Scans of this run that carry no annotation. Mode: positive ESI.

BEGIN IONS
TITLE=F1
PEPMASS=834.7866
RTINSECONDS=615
225.2202 1
239.2349 1
263.2363 3
313.2715 1
535.4706 39
537.4866 58
547.4706 13
549.4866 42
551.5040 2
561.4866 100
563.5021 62
575.5027 84
577.5181 9
589.5160 21
591.5314 1
603.5309 3
817.7275 5
832.0920 2
END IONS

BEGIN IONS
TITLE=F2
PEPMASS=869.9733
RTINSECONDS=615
184.0726 100
185.0810 20
524.4751 67
547.4763 24
561.4817 40
571.4833 34
572.4796 18
573.4922 76
574.4927 35
575.4896 15
575.5074 47
591.5126 14
597.5010 35
599.4928 43
599.5192 27
601.5162 25
602.5430 18
686.5972 15
851.7364 14
851.7584 18
852.7253 22
853.7429 28
END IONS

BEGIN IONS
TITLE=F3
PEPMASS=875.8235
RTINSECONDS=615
263.2352 3
264.2389 2
265.2489 2
573.4850 4
574.4891 14
575.4988 61
576.5043 100
577.5104 63
578.5158 67
579.5226 14
580.5276 10
599.5015 4
600.5047 20
601.5117 53
602.5172 66
603.5292 23
604.5341 36
690.6478 3
840.7391 7
857.7515 3
858.7552 53
872.9879 4
END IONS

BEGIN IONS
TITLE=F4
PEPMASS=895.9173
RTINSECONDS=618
88.1119 97
89.1149 32
184.0725 26
311.2377 19
549.4857 28
550.4932 41
551.4979 100
597.4939 17
598.4887 22
600.4944 19
601.5099 18
622.4874 17
623.4988 53
712.6279 36
836.6182 44
878.7086 43
878.7724 19
879.7427 29
END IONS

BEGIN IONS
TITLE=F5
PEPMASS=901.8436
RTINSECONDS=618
184.0720 3
263.2346 3
265.2505 3
339.2880 3
340.2917 2
576.5043 5
577.5089 3
578.5165 3
599.5000 7
600.5042 21
601.5146 76
602.5191 100
603.5283 60
604.5328 72
605.5400 11
606.5427 9
627.5249 4
628.5311 5
866.7611 8
883.7612 3
884.7715 61
898.9209 5
END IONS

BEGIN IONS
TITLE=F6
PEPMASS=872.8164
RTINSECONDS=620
184.0728 14
203.1787 4
239.2357 2
261.2206 2
263.2346 3
269.2258 5
287.2351 9
313.2725 9
339.2884 2
549.4881 2
551.5018 74
571.4698 4
573.4872 55
575.5020 100
577.5177 21
599.5020 95
601.5176 43
603.5341 8
605.5507 6
837.7247 7
855.7429 50
869.9736 4
END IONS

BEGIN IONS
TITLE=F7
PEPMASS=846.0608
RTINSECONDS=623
116.1436 4
124.9952 3
184.0711 100
185.0785 7
245.2233 6
547.4650 29
548.4868 15
549.4872 6
573.4736 9
573.4985 24
575.4915 18
575.5186 21
601.5073 5
660.5929 7
END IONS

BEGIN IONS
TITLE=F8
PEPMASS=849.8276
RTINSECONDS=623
239.2363 2
240.2400 1
263.2365 4
264.2392 2
313.2730 2
314.2768 1
547.4694 2
548.4702 3
549.4866 30
550.4896 46
551.5012 37
552.5046 55
574.6680 1
575.5013 70
576.5046 100
577.5164 25
578.5198 46
603.5329 5
604.5371 12
814.7321 2
832.7473 8
847.0557 4
END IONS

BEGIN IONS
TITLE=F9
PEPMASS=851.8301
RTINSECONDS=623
264.2396 2
549.4807 5
550.4889 16
551.4940 29
552.4998 39
553.5082 34
554.5120 25
575.5033 12
576.5056 51
577.5098 100
578.5150 92
579.5248 24
580.5258 20
604.5361 2
605.5447 5
606.5424 5
834.7468 5
849.0624 2
END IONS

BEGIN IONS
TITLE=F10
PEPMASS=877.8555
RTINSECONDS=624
263.2340 2
264.2384 3
265.2469 3
266.2531 2
314.2758 1
340.2914 2
575.5001 17
576.5056 59
577.5093 100
578.5142 100
579.5240 68
580.5270 54
601.5173 11
602.5220 46
603.5254 84
604.5284 77
605.5392 20
606.5430 18
842.7606 5
859.7636 2
860.7687 30
874.9883 5
END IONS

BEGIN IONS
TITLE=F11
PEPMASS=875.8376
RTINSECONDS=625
239.2356 3
245.2252 3
263.2358 9
264.2390 6
265.2512 5
313.2723 5
314.2758 3
339.2879 4
340.2908 3
573.4840 5
574.4890 9
575.4993 74
576.5026 97
577.5141 67
578.5176 84
601.5148 73
602.5187 100
603.5334 22
604.5326 40
840.7491 9
858.7593 53
872.9944 9
END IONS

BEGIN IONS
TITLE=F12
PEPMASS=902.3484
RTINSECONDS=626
263.2355 3
264.2387 1
265.2509 3
266.2549 2
339.2882 3
340.2911 2
576.5027 1
599.5010 1
600.5043 3
601.5154 63
602.5188 100
603.5263 53
604.5339 66
605.5397 19
628.5367 2
866.7650 3
867.7679 2
884.7755 19
885.7781 11
898.9191 1
899.9198 1
END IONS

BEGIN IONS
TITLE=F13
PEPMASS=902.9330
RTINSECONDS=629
263.2368 5
264.2401 4
265.2515 6
339.2888 4
340.2930 5
577.5147 7
578.5222 6
579.5258 6
599.5036 8
600.5065 26
601.5149 58
602.5202 89
603.5256 100
604.5361 67
605.5390 67
606.5547 6
607.5556 7
628.5377 8
629.5428 11
867.7708 12
885.7797 72
899.9265 7
END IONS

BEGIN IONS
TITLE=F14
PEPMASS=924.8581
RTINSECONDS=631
227.1786 1
239.2360 1
269.2256 2
287.2364 2
293.2257 5
311.2366 10
313.2703 5
339.2898 2
341.3021 4
575.5052 1
577.5190 19
579.5344 100
601.5169 4
603.5342 21
605.5504 1
623.5035 33
625.5185 15
627.5324 6
651.5352 37
889.7609 2
907.7772 28
921.8531 3
END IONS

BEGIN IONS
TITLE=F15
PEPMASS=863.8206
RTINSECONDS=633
263.2377 2
549.5013 2
550.4916 3
561.4938 4
562.4879 7
563.5012 38
564.5055 66
565.5170 26
566.5221 45
575.5028 29
576.5058 63
577.5211 23
578.5229 44
589.5159 50
590.5227 100
591.5407 5
592.5374 13
603.5332 7
604.5375 23
606.5494 2
846.7664 4
861.0302 3
END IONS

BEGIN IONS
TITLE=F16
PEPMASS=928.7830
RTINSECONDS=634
339.2870 2
577.5204 3
578.5210 9
579.5244 8
601.5189 30
602.5262 3
603.5332 37
604.5361 16
605.5402 18
606.5527 10
607.5614 10
626.5170 4
627.5320 12
628.5356 18
629.5480 100
630.5551 6
631.5657 29
654.5563 7
655.5576 8
893.7868 5
911.8024 44
925.8577 3
END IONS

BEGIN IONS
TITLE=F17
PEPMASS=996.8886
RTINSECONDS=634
88.1119 11
996.8855 100
END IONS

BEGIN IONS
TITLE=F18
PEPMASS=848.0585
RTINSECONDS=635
184.0721 27
263.2351 18
547.4460 13
547.4642 27
548.4570 27
548.4755 24
549.4867 100
550.4886 93
551.5060 18
573.4667 50
574.4907 81
574.5109 43
575.4926 61
575.5145 57
575.5331 20
576.4872 24
576.5109 55
577.5121 62
602.5419 14
603.5344 42
760.5911 42
830.7269 11
END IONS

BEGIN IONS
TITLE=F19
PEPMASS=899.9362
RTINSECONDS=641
184.0714 3
263.2371 2
577.5197 4
578.5232 5
599.5012 36
600.5067 70
601.5179 59
602.5229 100
603.5338 10
604.5364 10
617.5497 2
626.5208 4
864.7596 4
882.7606 54
END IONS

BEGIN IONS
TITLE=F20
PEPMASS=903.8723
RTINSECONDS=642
263.2367 5
265.2521 6
266.2560 3
339.2895 5
340.2934 3
341.3056 3
575.5035 3
576.5078 6
577.5196 4
578.5229 7
601.5173 47
602.5210 60
603.5321 85
604.5356 100
605.5500 43
606.1545 2
606.5508 52
629.5513 6
630.5543 14
868.7853 7
886.7938 45
900.9386 8
END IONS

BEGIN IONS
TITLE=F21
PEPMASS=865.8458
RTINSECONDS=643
239.2361 1
265.2525 2
550.4907 2
551.4998 4
552.5047 6
563.5022 11
564.5061 21
565.5185 43
566.5212 74
577.5182 48
578.5215 87
579.5327 5
580.5364 9
591.5338 53
592.5370 100
593.5472 1
594.5516 3
605.5479 5
606.5534 11
848.7749 4
863.0396 3
END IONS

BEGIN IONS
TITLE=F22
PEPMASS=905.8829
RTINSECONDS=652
265.2519 7
266.2556 3
267.2677 2
339.2891 3
341.3047 3
575.5040 2
576.5073 4
577.5189 11
578.5219 18
602.6113 2
603.5320 68
604.5359 80
605.5471 84
606.5506 100
607.5718 18
608.1710 7
608.5630 24
631.5657 10
632.5689 22
870.7999 2
888.8099 25
902.9476 8
END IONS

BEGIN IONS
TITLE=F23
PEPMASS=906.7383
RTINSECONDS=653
265.2524 4
266.2560 3
267.2649 2
341.3021 2
342.3089 2
576.5060 4
577.5148 7
578.5226 8
579.5262 8
603.5346 45
604.5373 87
605.5425 96
606.5520 100
607.5558 92
608.5705 21
609.5709 21
631.5656 3
632.5704 10
633.5740 12
871.8016 2
889.8140 15
903.9441 6
END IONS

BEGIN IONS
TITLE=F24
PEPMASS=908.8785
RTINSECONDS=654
578.5163 3
579.5223 4
603.5338 4
604.5375 20
605.5409 50
606.5470 86
607.5535 100
608.5599 83
609.5638 58
610.5731 7
611.5797 5
626.5189 4
633.5703 3
634.5798 5
635.5822 4
891.8217 8
END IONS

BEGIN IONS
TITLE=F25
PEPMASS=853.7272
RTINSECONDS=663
551.5038 3
552.5052 7
553.5080 3
554.5088 3
575.5138 1
577.5172 1
578.5203 4
579.5261 13
580.5362 17
597.4800 1
853.7305 100
END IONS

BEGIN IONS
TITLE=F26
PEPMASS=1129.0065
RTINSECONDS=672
261.2222 1
547.4759 1
549.4857 1
551.4996 1
573.4836 7
575.5022 16
577.5161 11
599.5032 5
601.5184 5
603.5325 5
827.7111 1
829.7253 12
831.7463 5
837.7318 1
855.7422 36
857.7612 3
883.7683 1
1111.9877 5
1129.0121 100
END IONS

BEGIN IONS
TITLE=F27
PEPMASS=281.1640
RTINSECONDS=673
93.0323 1
121.0294 3
122.0325 3
123.0334 2
149.0226 53
150.0258 82
151.0281 100
205.0836 4
206.0882 9
207.0913 17
281.1642 21
END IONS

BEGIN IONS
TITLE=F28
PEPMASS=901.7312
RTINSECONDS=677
184.0729 1
263.2349 2
265.2534 2
339.2894 2
340.2912 1
599.5001 2
600.5026 5
601.5195 61
602.5229 100
603.5350 33
604.5371 59
606.5521 1
628.5381 2
866.7684 4
884.7806 28
898.9138 2
END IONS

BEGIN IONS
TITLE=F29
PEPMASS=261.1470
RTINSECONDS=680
55.0584 9
98.9738 100
99.9801 18
140.0001 49
159.0047 23
159.0358 38
242.9645 19
END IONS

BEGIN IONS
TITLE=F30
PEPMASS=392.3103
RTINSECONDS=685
57.0713 2
71.0866 3
113.1327 3
114.1361 1
121.0288 1
149.0228 100
150.0257 49
167.0340 12
168.0378 6
261.1506 2
262.1531 2
279.1594 5
280.1624 8
END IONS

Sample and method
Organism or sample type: Mus musculus
Time: 24 weeks of age
Treatment: high-fat diet plus streptozotocin
Material: sciatic nerve
Strain: C57BL/6
Study: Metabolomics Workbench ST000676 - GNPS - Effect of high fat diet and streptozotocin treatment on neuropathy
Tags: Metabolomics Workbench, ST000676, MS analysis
